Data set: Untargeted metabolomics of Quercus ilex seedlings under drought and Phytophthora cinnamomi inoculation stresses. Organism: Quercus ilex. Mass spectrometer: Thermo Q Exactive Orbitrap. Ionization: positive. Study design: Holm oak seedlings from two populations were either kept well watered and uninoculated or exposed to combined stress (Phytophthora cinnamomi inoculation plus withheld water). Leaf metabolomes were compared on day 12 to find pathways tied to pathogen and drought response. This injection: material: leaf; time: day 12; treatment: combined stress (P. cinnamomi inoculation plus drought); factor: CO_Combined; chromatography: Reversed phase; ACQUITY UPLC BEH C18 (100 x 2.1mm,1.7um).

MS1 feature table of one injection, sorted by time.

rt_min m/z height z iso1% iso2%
3.72 595.1437 7.6e6 1 34 8
3.72 169.0493 6.6e6 1 9 -
3.72 305.0652 3.4e6 1 17 -
3.72 115.0752 3.1e6 1 8 -
3.72 315.0705 2.5e6 1 15 -
3.72 101.0595 2.2e6 - - -
3.72 265.1431 1.9e6 1 16 -
3.72 155.0675 1.9e6 - - -
3.72 441.0806 1.5e6 1 22 -
3.72 467.1880 1.4e6 1 24 -
3.72 375.1068 1.3e6 1 22 -
3.73 551.1362 1.6e6 1 26 -
3.74 116.9857 8.5e6 - - -
3.74 281.1469 3.4e6 1 13 -
3.74 259.1649 3.2e6 1 13 -
3.74 311.0521 1.7e6 1 17 -
3.75 347.1309 1.1e7 1 14 3
3.75 243.1700 3.0e6 1 13 -
3.75 342.1754 2.2e6 1 15 -
3.75 265.1519 1.8e6 1 13 -
3.76 425.1048 8.5e6 1 19 3
3.76 209.0806 7.1e6 1 13 -
3.76 420.1494 6.6e6 1 18 4
3.76 227.0910 5.5e6 1 11 -
3.76 107.0489 4.2e6 1 8 -
3.76 221.0781 6.8e6 1 11 -
3.76 385.1122 3.8e6 1 19 -
3.77 199.0963 4.2e6 1 12 -
3.77 244.1540 1.6e6 1 13 -
3.77 116.9857 8.4e6 - - -
3.77 883.2067 1.9e6 1 52 17
3.78 154.0860 2.3e6 1 9 -
3.78 441.1360 2.0e6 1 16 -
3.78 578.1402 2.0e6 2 46 -
3.78 162.0546 1.9e6 - - -
3.78 423.1279 1.7e6 1 21 -
3.78 272.1964 2.6e6 1 15 -
3.79 209.1533 9.7e6 1 14 -
3.79 294.1784 2.8e6 1 16 -
3.79 267.1562 1.4e6 1 15 -
